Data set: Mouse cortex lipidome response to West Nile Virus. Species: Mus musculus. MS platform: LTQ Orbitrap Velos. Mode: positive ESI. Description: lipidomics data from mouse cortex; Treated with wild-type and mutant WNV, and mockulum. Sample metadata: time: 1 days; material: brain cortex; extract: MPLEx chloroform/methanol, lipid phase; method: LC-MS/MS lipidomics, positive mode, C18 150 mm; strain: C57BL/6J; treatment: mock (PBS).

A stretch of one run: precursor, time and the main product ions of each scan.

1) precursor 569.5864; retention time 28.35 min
big peaks, > 20 % at m/z 285.2395, 284.2455, 286.2524.

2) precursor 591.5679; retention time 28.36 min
big peaks, > 20 % at m/z 307.2240, 308.2174, 306.2458, 573.4296, 574.4965.
mid-size peaks, 5–20 % at m/z 284.2505, 582.3149, 227.1611, 505.9679, 428.2909, 449.7419, 548.0448, 555.4512, 533.0971, 582.9421, 450.4080, 448.3844.
small peaks, ≤ 5 % at m/z 489.3294, 549.2612, 503.2741, 502.4017, 541.8924, 495.5520, 534.3378, 556.4249, 507.2172, 473.5167, 233.1518, 461.4626, 415.2048, 530.9243, 423.3653, 279.2582, 405.3801, 528.5936, 390.0022.

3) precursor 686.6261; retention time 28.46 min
big peaks, > 20 % at m/z 545.4756, 623.5675, 403.2753, 668.5341, 669.1736.
mid-size peaks, 5–20 % at m/z 669.7858, 631.3220, 561.6942, 379.0800, 386.8750, 587.2184, 601.8370, 402.2526, 349.2533, 624.5168, 377.3158, 654.3757, 404.2280, 650.8751, 613.7586, 315.2421, 657.0149, 265.2699, 651.5914, 606.7120, 575.1304, 655.2518, 389.1564, 376.2083, 658.5806, 656.2752, 341.4213, 602.4437, 226.9879, 524.3547, 596.5028.

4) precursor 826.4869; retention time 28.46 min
big peaks, > 20 % at m/z 184.0730, 767.4151.
mid-size peaks, 5–20 % at m/z 643.4222, 303.1255, 684.3414.
small peaks, ≤ 5 % at m/z 505.3065, 220.0518, 206.0729, 750.3885, 124.9996, 104.1069, 341.3044.

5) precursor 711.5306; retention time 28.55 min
big peaks, > 20 % at m/z 693.4435, 668.3180, 613.5434, 570.4657, 694.2723, 428.1469, 653.3009.
mid-size peaks, 5–20 % at m/z 651.6689, 626.2610, 595.2727, 599.0963, 551.2225, 552.1006, 624.2474, 614.4077, 601.7409, 392.2178, 638.4979, 627.3524, 542.3198, 623.5515, 427.3936, 265.1856, 571.3025, 702.0773, 591.6927, 604.2908, 377.1817, 322.3448, 567.2462, 342.3688, 676.4436, 553.3455, 426.3740, 389.3421, 297.6800.

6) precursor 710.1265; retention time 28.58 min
big peaks, > 20 % at m/z 691.5208, 611.5812, 589.7311, 666.5269, 612.6210, 469.3177.
mid-size peaks, 5–20 % at m/z 426.3139, 568.3673, 630.5396, 622.1951, 425.2075, 438.7715, 586.3940, 519.6804, 649.4064, 664.3438, 478.3859, 559.5277, 186.0313, 563.5506, 700.9500, 580.4618, 628.5467, 575.2141, 171.9471, 651.6143, 300.0191, 196.0599, 594.3447, 692.2355, 600.5251, 667.6385, 197.0116, 375.1544, 496.4140, 352.4245.

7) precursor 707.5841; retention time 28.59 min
big peaks, > 20 % at m/z 184.0729.
mid-size peaks, 5–20 % at m/z 567.3953, 185.0771, 128.9525, 518.3792, 507.3705, 665.3622, 276.7640, 151.1352, 663.3279, 263.1055, 421.1043, 109.0595, 102.0154, 444.0009, 254.7619, 162.9681, 325.7686, 221.1877, 221.1986.

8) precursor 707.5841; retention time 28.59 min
big peaks, > 20 % at m/z 609.6160, 622.8928, 451.3754, 689.4513, 647.4779, 424.2465, 587.6187, 664.3217, 184.0562, 690.2792, 437.5298, 682.0521, 287.0840, 225.2625, 522.6102, 567.6013, 341.2893, 331.0380, 568.3359, 621.9012, 501.2390, 651.9926, 649.2661, 427.1000.
mid-size peaks, 5–20 % at m/z 565.5983, 409.4167, 677.4089, 518.4524, 566.2225, 608.3313, 185.1183, 692.0549, 643.3335, 566.9724, 663.0743, 525.2544.

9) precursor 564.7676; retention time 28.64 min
big peaks, > 20 % at m/z 476.1336, 477.1833, 399.0811, 505.4699, 477.7981, 509.2141, 547.5068, 252.0359, 457.4395, 343.3120, 286.8521.
mid-size peaks, 5–20 % at m/z 298.2331, 354.3506, 535.4020, 421.1604, 346.7582, 188.9827, 255.1222.

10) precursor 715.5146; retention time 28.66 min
big peaks, > 20 % at m/z 629.6935, 630.3095, 499.4432, 671.3223, 697.7928, 581.3812, 159.0749, 437.2104, 617.8522, 693.7717, 573.9975, 351.4107, 529.7678, 595.4462, 681.3951, 656.8760, 684.7104.
mid-size peaks, 5–20 % at m/z 358.1331, 679.5189, 615.5792, 672.6724, 603.2350, 670.5480, 572.0935, 697.1177, 627.7778, 601.5269, 431.2781, 275.3024, 583.5924, 647.4513, 504.3748, 294.2596, 631.3434, 533.7092, 706.4259.

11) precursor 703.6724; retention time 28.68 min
big peaks, > 20 % at m/z 685.3087, 645.4437, 618.1110, 420.3604, 667.4422, 509.3477, 686.6355, 555.2714, 422.3556, 392.1271, 421.1290, 568.6548, 646.7883, 659.5432.
mid-size peaks, 5–20 % at m/z 566.9964, 622.3185, 556.3938, 701.2863, 579.5936, 464.4394, 627.5124, 580.3081, 605.7325, 249.0099, 425.3493, 679.7057, 615.5336, 694.5881, 647.4866, 430.3478, 606.6534, 595.6138, 610.3045, 631.3579, 369.1919, 661.3667.

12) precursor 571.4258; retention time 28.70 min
big peaks, > 20 % at m/z 552.5526, 486.9232, 554.4574, 553.3730, 486.2573, 311.0903, 482.8441, 562.8564, 528.4340, 510.5601, 432.3596, 297.3687, 505.2312, 341.2544, 531.6772, 213.0363.
mid-size peaks, 5–20 % at m/z 511.3537, 164.9410, 511.9656, 233.1877, 460.5004.

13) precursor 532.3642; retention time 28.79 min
big peaks, > 20 % at m/z 375.1712, 431.2340, 489.2942, 213.1245.
mid-size peaks, 5–20 % at m/z 487.2956, 191.1426, 369.3352, 471.2838.
small peaks, ≤ 5 % at m/z 319.1090, 128.9527, 284.2896, 195.0021, 135.1158, 312.9306.

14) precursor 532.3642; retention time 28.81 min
big peaks, > 20 % at m/z 487.2490, 431.1502.
mid-size peaks, 5–20 % at m/z 471.2642, 489.3823, 514.3642, 487.8748.
small peaks, ≤ 5 % at m/z 515.4578, 447.1463, 444.3824.

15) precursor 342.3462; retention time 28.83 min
big peaks, > 20 % at m/z 324.3401, 286.3410, 284.1716, 297.2535, 296.2221, 282.1277, 197.8894, 96.0977, 123.1004, 325.2206, 270.3070, 327.0225, 246.1977, 297.8846.
mid-size peaks, 5–20 % at m/z 259.9922, 249.0154, 153.1262, 125.1211, 112.0997, 279.0135, 235.8573.
small peaks, ≤ 5 % at m/z 208.9941, 129.0912, 185.1703, 254.0014.

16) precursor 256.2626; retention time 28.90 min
big peaks, > 20 % at m/z 88.0930, 238.2358, 239.1838, 219.2076, 107.0818, 172.1670, 196.2034, 158.0180, 223.9607, 186.2400, 163.1336, 140.9137, 214.1544.
mid-size peaks, 5–20 % at m/z 102.0638, 129.9980, 173.0611, 212.0611, 139.0500.

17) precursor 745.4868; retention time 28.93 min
big peaks, > 20 % at m/z 700.3760, 644.3304, 190.9763, 532.2113, 588.2416, 554.2415, 555.1891, 410.1702.
mid-size peaks, 5–20 % at m/z 508.2815, 647.5829, 325.1801, 530.8925, 699.0339.
small peaks, ≤ 5 % at m/z 646.5251, 463.2364, 701.4802, 727.7133, 466.2513, 643.0088, 601.5195, 684.9897, 660.1003, 163.1718.

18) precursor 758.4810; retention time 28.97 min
big peaks, > 20 % at m/z 184.0728, 227.2000, 255.2307.
mid-size peaks, 5–20 % at m/z 299.0601, 149.0446, 281.0503, 359.0248, 415.0354, 133.0851, 341.0170, 355.0710.
small peaks, ≤ 5 % at m/z 221.0835, 225.0401, 95.0848, 167.0546, 344.9805, 301.0107, 313.9591.

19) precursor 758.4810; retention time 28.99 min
big peaks, > 20 % at m/z 740.5635, 281.0214, 503.1212, 750.0570, 429.1175, 741.6235, 227.1913, 255.1966, 184.0535.
mid-size peaks, 5–20 % at m/z 698.6027, 617.6515, 341.0781, 392.3044, 713.5780, 604.7106, 700.4398, 672.9413, 355.1080, 739.4852, 573.5845, 699.6874, 706.0614, 468.2576, 746.8801, 660.6140, 722.3792, 723.6146, 415.2077, 715.6433, 564.5427, 315.2224, 695.5085, 395.2243, 346.6623, 659.4991, 726.5513.

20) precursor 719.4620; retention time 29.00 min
big peaks, > 20 % at m/z 191.1425, 192.1458, 719.4577.
mid-size peaks, 5–20 % at m/z 193.1487, 135.0799, 136.0833.
small peaks, ≤ 5 % at m/z 149.0954, 163.1478, 621.4856, 463.2167.

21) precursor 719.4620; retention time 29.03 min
big peaks, > 20 % at m/z 702.3898, 719.4596, 646.3884.
mid-size peaks, 5–20 % at m/z 701.4022, 645.3571, 621.5250.
small peaks, ≤ 5 % at m/z 590.3175, 191.1346, 533.2520, 463.1535, 589.4689.

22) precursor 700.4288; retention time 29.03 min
big peaks, > 20 % at m/z 700.4280, 482.2616, 264.0946.
mid-size peaks, 5–20 % at m/z 219.1746.
small peaks, ≤ 5 % at m/z 184.0726, 483.2670, 117.0915, 191.1427, 616.9648, 168.1346, 189.0461, 128.9536, 600.9310, 628.7097, 221.0863, 449.8849, 289.9810, 446.2848, 193.2281, 378.3621, 367.9209, 507.9589, 616.1954.

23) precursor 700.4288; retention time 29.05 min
big peaks, > 20 % at m/z 644.2784, 482.2760, 191.1887.
mid-size peaks, 5–20 % at m/z 588.4189, 410.2440, 532.2646, 582.2086, 264.0316, 601.5563, 529.3660, 434.1843, 567.3000, 681.7520, 644.9517, 275.1860, 656.6318, 452.3250, 375.8313.
small peaks, ≤ 5 % at m/z 615.2257, 466.2978, 311.3103, 162.0244, 659.6815, 682.7399, 415.7535, 465.5361, 559.5475, 616.2866, 192.0625, 308.9532, 360.1753.

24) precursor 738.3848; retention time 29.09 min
big peaks, > 20 % at m/z 548.2645, 639.6857.
mid-size peaks, 5–20 % at m/z 719.7142, 694.4160, 617.7910, 530.7748, 549.2013, 654.2236, 720.5397, 658.0009, 472.1754, 695.5614.
small peaks, ≤ 5 % at m/z 597.4121, 206.1650, 469.4222, 690.5375, 330.0910, 506.3141, 721.5403, 683.3668, 701.4937, 454.3001, 389.3625, 505.4383, 229.0747, 692.6044, 590.4261, 547.2909, 353.0853, 471.3648, 213.0831, 508.3401, 427.1837, 655.4832, 614.4486.

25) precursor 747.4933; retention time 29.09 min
big peaks, > 20 % at m/z 463.2181, 191.1425, 747.4868, 192.1458, 465.2329, 124.9371, 184.0727, 142.9477, 135.0797.
mid-size peaks, 5–20 % at m/z 193.1489, 464.2217, 341.3051, 120.9656, 149.0957, 649.5079, 557.2643, 150.0982, 136.0834, 466.2397.
small peaks, ≤ 5 % at m/z 338.9054, 509.6957, 421.1941, 721.7354, 346.0978, 163.1476, 251.9771, 591.1442, 98.0210, 93.0703, 100.1326, 197.9794, 162.8936, 162.8975.

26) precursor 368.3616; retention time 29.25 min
big peaks, > 20 % at m/z 350.2825, 336.3552.
mid-size peaks, 5–20 % at m/z 351.2756, 310.1526, 326.9452, 323.1445, 308.2089, 333.2748, 326.2845, 298.3329, 307.2921.
small peaks, ≤ 5 % at m/z 238.0838, 219.1699, 284.2194, 178.8696, 341.1833, 332.1640, 186.9649, 214.1547, 280.3000, 157.1270, 164.0231, 153.1533, 242.0177, 264.9744, 245.1970, 287.3197, 240.0956, 252.0213, 224.1751, 230.1402, 239.1052, 304.1520, 237.0566, 256.1991, 338.7176.

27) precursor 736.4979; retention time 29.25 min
big peaks, > 20 % at m/z 184.0728, 117.0908, 185.0767, 227.1993, 255.2308.
mid-size peaks, 5–20 % at m/z 115.0749, 175.1319, 133.0852, 186.0771, 233.1744, 99.0808.
small peaks, ≤ 5 % at m/z 118.0950, 669.9012, 238.0879, 392.7861, 92.9216, 125.1221, 518.5858, 518.5387.

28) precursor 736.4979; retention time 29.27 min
big peaks, > 20 % at m/z 595.4534, 718.5725, 184.0557, 724.5967, 694.6008, 717.3466, 361.0826, 616.6051, 638.6498, 369.8487, 675.8422, 350.7864, 416.2114, 651.1274, 496.3289, 185.0851.
mid-size peaks, 5–20 % at m/z 546.3113, 719.5283, 524.9780, 497.2588, 300.2499, 680.2129, 570.9348, 474.8871, 582.7899, 472.7928, 498.4783, 692.3058, 483.3978, 438.0307, 417.0136, 530.2306, 656.5789, 413.4781, 470.3466, 503.4410.

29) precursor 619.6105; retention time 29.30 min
big peaks, > 20 % at m/z 310.3772, 601.5633, 574.4376, 602.3665, 184.0484.
mid-size peaks, 5–20 % at m/z 333.1009, 306.8188, 463.4424, 545.4168, 341.2867, 537.1948, 569.5538, 392.7371, 377.2027, 425.3650, 479.3642, 383.3090, 135.1063, 534.2197, 557.0518, 239.1212, 286.2289, 467.3655, 347.3127, 485.3923, 560.4134, 531.4702, 350.2244.
small peaks, ≤ 5 % at m/z 521.3845, 277.3121, 507.5139, 559.6875, 292.1508, 583.2954, 466.5085, 576.4116.

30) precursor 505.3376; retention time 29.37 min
big peaks, > 20 % at m/z 487.3571, 488.3498, 460.2473, 445.2724.
mid-size peaks, 5–20 % at m/z 447.1493, 423.2800, 283.0762, 462.2844, 470.4242, 469.4314, 496.9775, 431.2580, 387.2747, 400.4136, 209.1365, 412.0960, 357.2055, 463.4355, 419.9888, 448.2996, 341.1047, 305.3443, 418.2444, 407.2370, 296.9934, 389.3699.
small peaks, ≤ 5 % at m/z 475.2186, 366.2623, 393.1916, 427.2089, 442.4257, 403.0934, 362.2994, 390.3625, 417.4941, 455.2775.

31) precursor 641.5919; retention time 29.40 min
big peaks, > 20 % at m/z 332.2693, 556.1557, 623.5296, 581.9076, 599.2602, 439.9968, 582.6281, 559.2319, 543.5842, 624.4043, 557.0164, 598.3901, 267.2267, 585.5390, 597.2335, 494.3760, 467.3094, 407.4022, 593.3033.
mid-size peaks, 5–20 % at m/z 184.0149, 447.3473, 536.4729, 272.8830, 493.2344, 235.1727, 477.2016, 342.2096, 546.3099, 327.2146, 583.2317, 578.7906, 379.3632, 606.3450, 458.2750, 560.5563, 595.4013.

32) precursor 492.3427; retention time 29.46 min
big peaks, > 20 % at m/z 447.3208, 474.2421, 432.2734.
mid-size peaks, 5–20 % at m/z 475.2203, 141.0367, 460.3044, 197.0851, 403.9952, 475.9420, 362.2343, 411.3292, 317.7055, 227.0502, 333.2160, 402.3066, 182.9942, 367.1058, 409.8389.
small peaks, ≤ 5 % at m/z 211.0908, 379.9841, 434.2899, 413.1023, 203.0377, 233.1781, 248.1718, 350.1634, 213.0815, 419.8998, 395.2424, 407.8940, 448.0042, 374.0365, 429.6905, 369.2645, 184.1270, 433.6591.

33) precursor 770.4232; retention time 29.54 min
big peaks, > 20 % at m/z 727.3813.
mid-size peaks, 5–20 % at m/z 548.3224, 629.4543, 647.4207, 223.0329, 753.4766.
small peaks, ≤ 5 % at m/z 206.0051, 341.3174, 728.1071.

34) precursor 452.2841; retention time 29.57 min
big peaks, > 20 % at m/z 142.9381, 191.1431, 128.9527, 392.2992, 402.4612, 229.0239, 132.1641, 106.8446, 315.6802, 174.1749, 300.2673.
mid-size peaks, 5–20 % at m/z 410.0179, 119.1214, 136.1336.

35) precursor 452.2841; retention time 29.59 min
big peaks, > 20 % at m/z 407.2159, 436.2253, 435.4317, 314.3115, 370.3072, 392.2190, 206.0310.
mid-size peaks, 5–20 % at m/z 191.1833, 223.1879, 332.2868, 394.3503, 396.3106, 437.3657, 416.4423, 251.7604, 410.2045, 367.1414, 389.1304, 420.2720, 408.2176, 291.1919, 261.2278.
small peaks, ≤ 5 % at m/z 389.8217, 378.2079, 265.0962, 163.1558, 142.9023, 137.0139, 385.3613, 382.4335, 397.4634, 177.0214, 346.1252, 393.2439, 449.4171, 184.0521.

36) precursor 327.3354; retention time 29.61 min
big peaks, > 20 % at m/z 98.9840, 233.0357, 153.0694, 251.0457.
mid-size peaks, 5–20 % at m/z 215.0692, 164.9202, 229.1011, 137.0229, 215.0240, 152.0618, 171.0810, 128.9525, 228.0936, 234.0388, 95.0860, 174.9919, 105.0338.
small peaks, ≤ 5 % at m/z 154.0723, 230.1027, 282.2810, 121.1011, 123.1169, 312.8800, 109.1006, 310.3139, 253.2568, 123.0784, 263.2264, 197.9867.

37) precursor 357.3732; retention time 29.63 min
big peaks, > 20 % at m/z 115.0387, 128.9533, 299.8657, 171.1006.
mid-size peaks, 5–20 % at m/z 287.0063, 312.3125, 164.9574, 106.8466, 125.0972, 133.0499, 137.9577.

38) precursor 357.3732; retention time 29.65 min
big peaks, > 20 % at m/z 339.1927, 245.1486, 115.0537, 283.0349, 268.9817, 227.0537.
mid-size peaks, 5–20 % at m/z 226.0988, 339.8074, 265.3061, 312.3294, 299.1003, 313.1754, 255.1063, 297.3094, 285.2289, 329.3336, 133.0367, 273.2274, 327.1580, 311.2913, 321.3596, 177.0942, 323.1088, 286.1846, 271.8232, 316.3498, 225.0496, 217.0169.
small peaks, ≤ 5 % at m/z 291.2743, 325.3122, 305.2667, 238.0200, 281.0942, 303.3362, 229.2725, 223.1282.

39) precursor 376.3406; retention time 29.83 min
big peaks, > 20 % at m/z 290.8206, 358.3449, 320.1169, 340.2781, 246.2478, 198.2527, 348.1507, 185.1172, 216.0227, 319.0051, 317.9381.
mid-size peaks, 5–20 % at m/z 225.0334, 313.3763, 200.9608, 321.0242, 151.0410, 331.0056, 334.1371, 168.0836, 359.3930, 135.9927, 138.9844, 364.3004, 295.1673, 265.1561, 266.1494, 308.1241.

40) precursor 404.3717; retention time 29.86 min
big peaks, > 20 % at m/z 330.2455, 137.0181.
mid-size peaks, 5–20 % at m/z 329.2423, 387.2675, 321.2197.
small peaks, ≤ 5 % at m/z 369.3147, 138.0216, 387.3250, 128.9531, 388.2561, 208.0694, 206.0727.
